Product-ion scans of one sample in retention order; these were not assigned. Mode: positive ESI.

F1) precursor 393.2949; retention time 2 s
393.3003 24
365.2005 11
347.2023 11
331.2379 10
329.1702 17
323.1366 10
313.8488 13
311.1678 15
297.1102 11
204.8738 13
185.1342 10
179.0476 10
172.7910 11
171.9975 11
161.1738 11
150.0252 11
149.0230 100
121.0305 10

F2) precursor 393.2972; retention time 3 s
393.2976 20
377.0684 9
347.1898 13
339.1575 8
329.9511 9
325.1444 10
320.9924 10
311.1653 15
274.9349 9
247.9968 10
212.9794 9
209.1355 13
186.0143 18
174.9904 10
150.0290 9
149.0234 100
118.9726 10
116.9861 11

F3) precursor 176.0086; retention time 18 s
136.9566 8
134.9793 4
130.0117 4
125.0106 29
124.9660 4
120.0030 4
117.9984 7
117.0015 11
116.0049 100
115.9821 6
115.9671 5
109.9870 7
108.9928 21
107.9904 11
106.9986 16
101.0030 16
98.9837 4
97.9949 10

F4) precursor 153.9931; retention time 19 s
139.9554 15
138.9954 6
138.9178 7
135.9279 10
133.0303 8
123.9768 8
117.9075 9
104.9941 7
104.9575 10
90.9763 8
90.9138 14
89.9383 8
79.0202 100
76.0089 6
57.0681 11
47.8983 8

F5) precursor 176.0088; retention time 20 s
146.0072 7
125.0095 43
122.9717 4
122.9430 4
121.9927 4
118.9889 4
118.9489 4
118.0013 4
117.0000 19
116.0048 100
110.9845 5
109.9868 11
108.9936 8
108.0008 6
106.9984 18
101.0033 16
100.9816 5
99.9872 4

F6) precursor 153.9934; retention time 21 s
140.9732 8
135.9325 5
134.0041 9
123.0026 8
117.9709 8
117.9277 10
115.9778 10
109.0080 8
102.9266 8
79.0369 14
79.0205 100

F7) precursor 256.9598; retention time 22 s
215.9901 9
198.9946 9
185.9514 11
178.9465 28
168.9648 11
162.9709 13
153.9742 10
152.9654 19
150.9511 13
136.9497 11
135.9581 16
134.9568 100
120.9389 9
118.9439 13
102.9146 11
100.9996 9
90.9460 10
87.9081 10

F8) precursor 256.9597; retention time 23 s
178.9460 13
168.9628 22
164.9360 11
163.8883 10
152.9678 57
150.9541 13
138.9521 13
136.9518 9
135.9576 12
134.9568 100
132.9591 10
119.9331 9
119.0899 10
109.9857 9
104.9290 16
98.9760 10
94.9631 9
89.9402 11

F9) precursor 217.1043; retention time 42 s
176.9339 16
161.9167 11
157.0123 20
146.0053 22
138.9992 16
126.0054 24
125.0103 31
120.9876 15
117.9966 13
117.0022 34
116.0042 100
109.9856 11
108.9951 26
106.9993 33
106.8580 14
99.9911 12
97.9938 13
97.0083 12

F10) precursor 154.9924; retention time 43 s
137.9237 11
125.0126 9
123.0069 6
121.0962 6
115.9413 6
111.0207 12
106.9998 10
104.9574 7
97.9659 5
94.9747 5
90.9403 9
80.9464 8
80.0386 13
79.0207 100
71.9365 10
55.0114 10

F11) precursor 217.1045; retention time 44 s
217.1045 21
194.9471 24
176.9286 19
147.9979 18
146.9984 16
146.0096 42
143.9828 18
129.0003 18
125.0095 66
121.9970 18
120.9882 44
120.9475 14
117.9977 19
117.0040 45
116.0047 100
106.9998 49
99.9891 19
97.9954 16

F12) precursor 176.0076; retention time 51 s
156.9634 41
152.9898 40
134.9422 26
129.0106 25
126.0099 26
125.0122 100
117.0571 23
116.9994 30
116.0054 62
108.9975 29
107.9902 26
106.9975 50
102.9488 25
100.9999 62
99.9832 24
98.9547 25
91.9802 39
81.9457 32

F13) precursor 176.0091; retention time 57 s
157.9621 19
156.9615 37
152.9874 20
141.9567 20
134.9815 20
125.0123 83
121.9576 19
120.9453 19
117.9962 18
116.9739 17
116.9087 23
116.0043 100
109.9909 26
108.9920 27
106.9980 41
101.0063 24
100.0746 40
98.9912 49

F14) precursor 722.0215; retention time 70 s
645.0132 19
644.0087 100
608.7214 9
593.8007 8
525.7690 10
443.2011 10
413.2655 9
390.1742 9
358.9216 8
348.9994 8
341.2698 9
273.1580 8
265.1126 8
256.9835 9
227.9605 9
185.1154 9
136.9751 9
101.0055 20

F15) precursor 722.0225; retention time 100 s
644.1311 8
644.0901 9
644.0090 100
606.8148 9
602.0272 14
601.3669 11
570.6667 10
545.7239 8
524.8576 10
513.8535 8
492.7155 9
402.8531 9
397.8371 9
378.8619 9
369.3992 8
225.8882 10
136.9728 12
101.0055 14

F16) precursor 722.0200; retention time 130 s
645.0157 24
644.0087 100
641.5179 11
560.9027 10
521.0166 9
509.0612 10
485.2121 10
484.8400 11
393.3063 10
387.1801 9
360.9208 16
338.8760 11
335.0008 11
217.0812 9
214.9221 11
196.9648 12
161.9900 10
158.9732 11

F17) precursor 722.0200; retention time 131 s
705.9861 16
702.9557 12
675.2728 10
645.0336 11
644.9922 9
644.0089 100
590.9509 11
585.7818 10
522.1515 11
517.0175 10
505.7877 13
488.0273 8
445.2585 8
437.1703 9
373.7870 9
158.9606 9
149.0324 10
110.9363 11

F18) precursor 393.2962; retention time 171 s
329.1758 12
327.1548 12
309.1476 11
306.9913 10
254.9518 10
253.0439 11
245.1035 11
225.1628 11
221.0680 11
167.0309 14
165.0048 10
150.0399 12
149.0246 100
146.9791 10
143.0840 11
139.8401 10
137.1334 11
94.8643 10

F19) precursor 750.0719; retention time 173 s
709.8982 10
705.9661 10
701.9702 10
685.9666 10
644.0460 9
615.1437 10
600.0612 10
554.9062 10
546.7926 11
539.1125 11
516.7687 9
511.7287 12
441.3115 10
391.0228 10
322.0763 11
247.2994 9
226.9561 11
129.0526 100

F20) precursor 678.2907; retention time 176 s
602.0132 5
553.9564 3
539.7131 3
485.7271 3
458.2212 3
457.2225 8
456.7284 8
383.6715 3
360.1057 4
359.0988 19
341.3397 3
331.2130 3
315.0266 3
155.0896 3
148.0934 8
147.0914 100
98.0408 5
65.0676 3

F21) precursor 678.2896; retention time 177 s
678.2883 6
664.8063 5
602.0222 6
457.7245 9
457.2247 6
456.7249 6
393.2944 11
360.1032 9
359.0941 24
301.2021 4
248.0065 5
233.1189 5
148.0931 21
147.0912 100
131.0590 5
120.9869 4
120.0812 5
98.9641 5

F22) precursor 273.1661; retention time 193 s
273.1676 100
271.1497 10
254.9089 9
248.8900 10
210.9998 9
193.1168 9
186.9320 9
179.9640 9
172.9192 10
166.1329 9
164.9435 9
155.0598 9
141.0251 12
138.9435 11
134.9201 11
118.9488 10
116.0613 10
95.0502 13

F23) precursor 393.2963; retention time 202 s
393.2974 13
391.2157 10
331.2107 9
330.9128 10
313.2092 14
295.8304 11
238.9278 10
229.9158 9
199.0012 11
190.9846 9
187.9827 9
180.9816 9
176.9338 9
150.0268 13
149.0227 100
148.0972 12
140.9662 9
135.0024 9

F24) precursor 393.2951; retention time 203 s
393.2913 37
329.1813 11
311.1785 11
268.9200 12
253.0885 11
236.9347 18
235.1907 11
206.9795 12
173.0449 11
157.0666 11
150.0257 11
149.0227 100
138.9460 11
125.9592 13
119.9506 12
117.0745 14
116.9691 14
102.0051 14

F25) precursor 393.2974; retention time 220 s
393.2928 28
347.1865 12
277.2938 9
254.9545 10
250.0582 10
217.0431 11
198.1411 9
188.0897 20
187.0856 61
162.9734 11
151.0291 9
150.0264 17
149.0216 100
146.0840 10
145.0718 15
119.0617 9
99.1006 10
95.0910 9

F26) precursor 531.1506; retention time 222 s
531.1521 11
327.0448 18
326.0486 7
325.0470 40
318.0552 6
317.0505 47
316.0551 18
315.0504 100
313.2044 4
302.9193 3
302.0270 8
301.0369 3
300.0256 13
299.0397 3
297.0415 7
239.1736 3
206.9980 3
204.1010 3

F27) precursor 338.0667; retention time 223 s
327.0425 19
325.0455 36
317.0490 38
316.0561 16
315.0491 100
302.0246 36
301.0281 20
300.0255 80
297.0332 16
261.0022 13
259.0045 29
245.9859 15
235.9851 13
219.0833 17
215.9813 13
207.0038 18
205.0061 65
179.9584 13

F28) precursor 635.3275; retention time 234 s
607.7984 13
607.3003 19
586.2883 10
529.3130 14
487.3205 10
486.3109 11
442.2891 13
435.1788 24
363.2014 9
312.1844 11
249.0979 100
222.1046 10
221.1036 63
204.0752 15
176.0830 15
166.0609 15
160.0897 11
159.0903 25

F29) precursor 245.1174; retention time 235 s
245.1183 3
228.1029 2
227.1311 2
227.0927 2
225.0770 2
186.9275 2
186.0658 2
171.9039 2
170.0996 8
169.0973 100
152.0894 7
151.0864 55
123.0921 8
122.0466 4
110.0596 4
108.0676 3
99.0895 2
85.0770 3

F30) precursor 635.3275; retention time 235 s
607.7969 29
607.3020 32
529.3148 17
522.2162 18
521.2401 18
435.1718 31
340.1944 16
339.1415 16
338.1304 20
250.1040 27
249.0977 100
221.1050 68
176.0802 41
173.1288 23
173.1054 21
166.0628 23
159.0902 38
110.0720 32

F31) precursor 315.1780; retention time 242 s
315.1762 100
294.9624 10
259.2320 10
257.2354 11
239.1082 10
204.9992 10
194.9444 15
176.0044 12
163.0266 10
160.0276 11
158.9932 11
149.0591 10
145.0933 10
141.0345 13
137.9611 11
125.0571 11
105.0348 10
84.9603 10

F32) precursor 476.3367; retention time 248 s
476.3318 100
365.2731 12
331.2176 11
266.9772 11
261.1114 10
257.9885 10
231.1532 9
230.0845 9
228.1407 9
203.0231 9
198.8946 8
185.1506 9
175.0774 11
174.1658 8
159.1136 15
157.1064 9
151.0707 9
100.1148 11

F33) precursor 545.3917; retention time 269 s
545.3930 100
543.3818 10
388.9621 9
387.2828 12
386.2686 23
344.2598 13
333.8521 8
326.3074 11
298.8883 10
293.2104 9
273.0597 9
271.2199 11
241.1516 9
238.1664 11
196.0759 8
182.9634 9
101.1135 10
100.1121 65

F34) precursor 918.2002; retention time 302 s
902.4029 42
854.9064 42
815.9802 48
721.6526 44
644.0100 100
625.7805 54
577.7603 43
516.4573 47
414.8717 45
413.2698 45
411.8848 45
374.8795 44
368.2160 40
339.0518 42
301.1456 65
297.2381 71
293.2443 47
132.9843 51

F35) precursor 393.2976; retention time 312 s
393.2941 15
331.2124 11
271.9930 11
259.1232 10
246.8870 11
236.9364 11
230.9115 12
227.0730 12
221.0769 13
214.9949 12
187.1468 11
164.9359 11
150.0291 11
149.0232 100
122.8836 10
102.9993 14
84.9603 15
82.0790 14

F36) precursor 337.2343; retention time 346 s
337.2339 100
319.2143 6
289.2172 6
276.8601 4
275.1691 4
265.0737 7
259.1711 4
235.0654 5
219.9874 5
219.1273 5
215.9839 4
207.8723 5
168.0034 6
155.0821 5
129.0524 11
127.0412 5
123.1150 5
110.9844 5

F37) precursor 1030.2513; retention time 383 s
781.0521 7
709.7077 7
646.0293 7
645.0063 18
644.0088 100
537.7700 6
536.7612 6
492.9363 6
481.7282 6
410.2347 8
409.2370 11
402.8490 6
390.9521 6
388.9971 7
349.2204 8
200.0681 6
106.9484 7
80.9482 7

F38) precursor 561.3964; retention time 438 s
561.3927 100
373.8406 8
373.2948 11
371.2047 8
299.0151 8
288.9400 10
267.1492 9
264.0939 8
260.8090 10
259.0974 8
258.9119 8
232.9094 8
231.0412 8
210.1148 8
208.8970 9
163.9594 9
120.9890 9
107.9726 9

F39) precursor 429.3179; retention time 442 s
429.3171 100
373.7602 4
371.1817 4
322.8297 5
305.1550 4
269.1481 4
226.9484 4
223.1033 6
221.0621 5
218.0899 4
213.1566 4
202.0215 4
194.9889 4
135.1133 4
130.9973 5
97.0649 5
90.9858 4
89.9515 4

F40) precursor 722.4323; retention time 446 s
644.0060 6
553.8438 2
469.1517 2
440.8022 3
437.7024 3
344.9225 2
332.2628 2
328.0930 11
327.0987 21
326.0950 100
325.9732 2
318.2204 2
315.1923 2
311.0737 2
263.0548 3
219.9669 2
206.9078 3
181.0270 2

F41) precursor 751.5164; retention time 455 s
751.5177 100
648.8142 10
617.0881 11
580.7312 10
565.4457 12
516.3171 10
495.4023 9
471.8661 9
425.0970 10
412.9020 10
376.8488 9
345.2292 10
279.1573 11
221.0148 10
205.1046 12
133.0829 10
132.9866 20
90.9790 13

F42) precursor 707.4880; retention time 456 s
707.4916 100
644.0425 11
580.7117 10
569.0769 8
523.1193 9
452.2361 8
444.8138 11
436.2686 9
402.1229 10
337.2675 11
337.0993 8
335.2516 9
328.0890 9
327.0959 27
326.0949 92
273.1744 10
256.8210 10
219.9255 8

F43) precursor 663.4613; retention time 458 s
663.4644 100
523.1743 6
498.8374 5
466.1747 6
460.7225 5
382.2127 5
367.1791 5
364.9730 7
358.7975 5
356.9022 5
337.1985 5
249.8665 5
226.9472 5
177.1166 5
156.9544 5
126.9719 5
121.1008 6
80.9769 5

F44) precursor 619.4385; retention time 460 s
619.4371 72
602.0312 9
558.0171 39
541.0079 11
540.0054 100
477.9889 49
475.9939 25
457.9808 10
455.9876 32
415.9728 17
413.9778 27
395.9648 10
393.9706 22
333.9488 9
331.9548 18
291.9372 10
289.9467 11
245.9364 8

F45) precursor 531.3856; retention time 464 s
531.3866 100
505.8013 10
371.6993 11
346.9119 10
340.8441 10
331.8138 10
297.7276 10
289.9210 10
277.1018 10
273.1680 9
254.9069 11
224.9064 12
222.8807 12
135.0030 12
133.0852 14
131.0110 14
72.0378 13
58.9806 10

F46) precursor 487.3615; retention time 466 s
487.3597 100
350.8217 6
341.1928 6
320.9180 9
283.8937 7
280.8738 7
253.0535 7
216.9230 12
186.9402 7
181.1151 7
165.0125 8
140.9921 7
134.0731 7
132.9866 7
126.9696 7
121.8961 7
118.1394 7
107.9665 9

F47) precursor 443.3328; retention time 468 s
443.3313 100
327.1698 7
321.2458 7
309.2946 6
304.8149 7
297.2374 6
247.2089 6
217.0988 5
200.9240 6
185.0830 5
160.9873 6
151.1465 6
147.0106 5
131.9844 6
131.9296 5
114.9504 6
110.9929 5
110.1025 6

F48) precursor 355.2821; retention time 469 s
355.2807 100
313.1874 9
312.7338 10
311.1924 9
303.1847 17
285.1672 9
277.2210 8
252.0584 9
240.2727 9
221.9350 9
210.8671 11
187.1469 10
149.0859 8
147.1214 9
138.9108 12
130.0751 9
99.0670 10
92.8977 10

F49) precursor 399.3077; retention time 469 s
399.3049 100
379.1580 17
319.2500 11
319.1683 13
301.2884 12
237.1213 11
201.9199 11
195.1638 13
174.9906 13
171.0890 11
125.9614 12
115.9587 17
111.1207 12
95.0871 14
88.0573 11
87.9044 11
82.9440 11
62.0376 15

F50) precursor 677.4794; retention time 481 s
677.4810 100
629.4205 7
553.6987 6
489.1477 7
449.9394 7
428.8020 6
411.0457 6
347.1857 6
331.0391 6
322.9510 7
297.2714 7
285.2719 6
216.9200 8
200.8590 6
192.9704 6
189.0553 6
165.0175 8
139.8495 7

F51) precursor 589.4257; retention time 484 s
589.4268 100
587.3182 5
558.0095 4
455.1924 4
387.1882 3
371.2129 4
343.2240 4
335.1175 3
273.2733 4
272.8365 3
226.9504 3
156.9794 3
153.0121 4
142.9416 5
135.0025 4
133.1013 4
97.0082 4
89.0601 4

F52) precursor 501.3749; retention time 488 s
501.3762 100
461.7703 3
446.6735 3
437.2993 3
369.2619 3
367.7888 3
343.2155 3
339.2385 4
331.0249 3
309.2072 3
295.8201 3
281.1538 4
279.2869 3
246.1286 3
240.8953 3
225.8316 4
223.9832 3
217.0754 3

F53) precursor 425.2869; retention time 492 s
425.2867 100
409.3471 7
391.8334 7
367.2021 6
350.8405 7
309.2422 7
297.1449 6
278.1354 6
260.0140 6
237.1734 8
184.8849 10
163.1156 7
163.0090 6
155.0129 7
142.9986 12
139.0069 7
110.0712 7
94.0741 7

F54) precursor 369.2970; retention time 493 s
369.2967 100
331.8428 9
302.1276 12
243.9596 8
224.0132 8
188.9926 16
188.0699 10
184.8884 15
179.9561 10
170.9955 9
167.0387 11
160.9873 10
150.0876 10
145.0143 9
121.9676 11
119.0856 10
116.9669 9
83.0490 13

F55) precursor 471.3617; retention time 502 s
471.3637 100
469.2831 11
469.1195 8
428.3002 8
393.3024 14
376.1199 7
361.8012 7
355.8177 8
287.8093 8
259.1137 7
239.1121 7
225.0346 8
185.1127 8
183.0064 13
161.0175 8
160.1132 9
137.0124 8
80.9483 10

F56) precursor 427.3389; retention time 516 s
427.3395 100
380.3923 8
369.2392 9
364.1723 9
361.2646 9
346.8084 9
330.8840 8
317.1473 10
314.9138 9
239.1153 8
200.9945 10
191.0094 8
184.8905 8
168.0294 8
133.9282 14
109.1015 17
98.9820 8
64.0279 10

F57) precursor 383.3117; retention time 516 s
383.3128 100
324.8117 9
323.2265 6
269.0016 6
251.0937 6
242.0415 5
233.9515 5
219.2130 5
216.0895 5
206.9309 6
191.0121 5
184.8803 5
174.9881 5
173.0135 5
171.0033 6
127.0302 5
101.0756 9
80.9465 8

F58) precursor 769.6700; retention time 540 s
769.6700 100
470.7313 18
419.6878 17
267.0868 26
247.0150 28
230.0032 17
229.0040 64
214.9836 19
214.0063 28
213.0040 64
212.0052 16
210.9842 26
197.0118 48
196.9732 24
194.9955 34
180.9770 17
179.0015 40
178.7846 18

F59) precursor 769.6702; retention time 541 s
769.6703 100
435.2726 11
417.2846 11
283.0781 22
281.1081 15
267.0878 16
265.0773 19
247.0083 28
230.9970 12
229.0025 23
214.9875 22
214.0080 11
213.0061 14
198.9910 37
197.0374 15
197.0119 22
194.9945 28
179.0015 20

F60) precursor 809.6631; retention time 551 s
809.6639 100
805.2712 1
798.9638 1
769.6836 1
613.0403 1
559.1713 1
522.1968 1
515.4230 1
436.0860 1
431.1629 1
430.1826 2
429.1686 2
307.2386 1
302.1930 1
233.9969 1
214.9861 1
197.0094 1
194.9971 1

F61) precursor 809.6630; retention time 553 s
809.6631 100
807.0664 2
800.9730 2
777.1516 2
776.3260 2
769.6735 3
748.3044 3
680.7858 2
623.3261 2
514.1062 2
455.0861 2
447.2491 2
406.2878 2
364.1228 2
362.1983 2
281.0838 2
179.0026 2
163.1130 2

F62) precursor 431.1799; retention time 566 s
431.1787 100
429.3624 11
385.2893 10
341.3215 10
335.0591 9
262.8391 9
259.1234 10
232.0186 10
228.9971 10
205.0250 10
190.1531 13
184.9857 10
164.9641 12
131.9616 22
123.9636 9
123.1129 11
122.1069 11
121.9671 13

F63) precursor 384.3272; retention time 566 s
384.3286 100
382.4461 9
345.3365 8
326.3182 8
297.1655 8
293.1252 7
203.0146 7
191.9887 9
184.8848 7
166.9820 8
154.1256 7
143.0960 8
141.9284 7
132.0438 11
132.0164 13
101.0436 9
100.9717 9
73.0486 10

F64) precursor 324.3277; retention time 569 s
324.3239 100
310.2535 12
290.1548 16
284.2907 17
265.1518 14
256.2585 34
253.9685 16
252.2322 13
251.9080 25
238.8805 24
220.8672 25
215.8894 20
185.8764 16
116.9714 23
97.0972 12
91.0542 14
88.0742 16
74.9348 12

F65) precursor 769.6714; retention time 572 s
769.6710 100
435.2817 13
249.0109 10
247.0107 23
230.0018 11
229.0028 41
214.9856 31
214.0060 11
213.0056 31
211.9884 11
210.9899 19
198.9896 18
197.0126 41
194.9951 30
181.9806 10
180.9811 10
180.0034 13
178.9998 17

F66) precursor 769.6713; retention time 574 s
769.6708 100
436.2821 11
297.1088 11
284.0847 12
281.1054 20
267.0869 15
231.9939 11
231.0037 13
229.0026 59
214.9887 23
213.0069 32
210.9929 22
199.0010 13
197.0117 11
194.9956 18
180.9831 19
180.0008 14
179.0003 43

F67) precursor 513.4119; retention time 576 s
513.4142 100
511.3319 11
470.3832 11
469.3816 14
459.2514 9
398.8093 11
373.0879 11
359.8638 9
318.7905 10
299.1871 9
297.2406 9
290.8322 12
249.2572 9
240.8705 10
190.9065 11
186.9429 10
178.9015 11
168.9204 19

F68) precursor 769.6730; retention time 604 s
769.6713 100
450.3033 8
281.1036 15
247.0110 8
231.0084 11
229.9973 8
229.0032 24
214.9901 15
213.0047 27
210.9944 12
198.9925 18
197.0130 23
195.9981 9
194.9965 27
182.9987 9
180.9812 12
179.0009 24
164.9873 18

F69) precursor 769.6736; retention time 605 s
769.6716 100
283.0866 13
265.0777 11
247.0122 11
231.0073 10
230.0012 14
229.0005 49
216.9976 11
214.9884 18
213.0062 27
198.9923 21
197.0123 16
196.9745 12
194.9936 44
182.9940 11
180.9784 20
179.0007 19
164.9844 12

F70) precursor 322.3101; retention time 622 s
322.3119 100
279.1378 7
260.0044 9
249.1666 12
235.1208 7
217.9875 6
210.0570 5
205.1419 9
144.9906 6
123.0778 8
111.0664 9
79.0194 7

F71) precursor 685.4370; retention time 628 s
685.4332 100
683.4312 7
682.7698 5
667.5065 5
661.6130 5
611.3790 7
572.1602 5
546.3942 6
481.3323 6
413.9213 5
381.2307 5
355.0724 6
275.1006 6
255.1740 6
225.0380 5
157.1141 5
150.1366 5
132.9914 7

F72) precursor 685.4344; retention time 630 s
685.4329 100
683.7467 10
683.4920 11
666.4539 9
658.8138 11
513.2780 9
440.8323 10
440.2148 11
379.1685 10
343.7834 9
324.0995 9
322.1555 11
269.2791 13
253.2469 9
247.1936 9
197.1856 9
149.0230 11
133.0831 10

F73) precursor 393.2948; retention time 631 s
393.2905 51
391.2987 28
391.1965 29
348.2428 30
323.2589 34
299.1704 27
281.1874 27
229.1979 32
222.9166 32
199.0210 31
190.0491 27
189.0126 31
185.0183 26
172.1152 27
167.9969 30
149.0228 50
148.9599 30
134.0966 100

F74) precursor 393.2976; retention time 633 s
391.2883 27
391.2003 22
349.2264 22
324.1634 23
322.8586 35
322.2552 49
317.3245 24
313.1737 28
309.1620 29
173.1339 25
170.9930 26
153.0663 31
149.0225 46
148.9574 27
134.0966 100
130.1615 22
107.9666 25
98.1019 31

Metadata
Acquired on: maXis
Study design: A mixture of 137 standards at equimolar concentration was serially diluted 1:10 from 10 uM to 100 pM to build a calibration curve. Each sample was injected three times in positive mode, with blanks and solvent washes between runs.
Material: 137 standards mixture
Run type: standard
Method: maXis, positive mode
Dose: 100nM
Study: 137 Standards maXis No Background Positive
Accession: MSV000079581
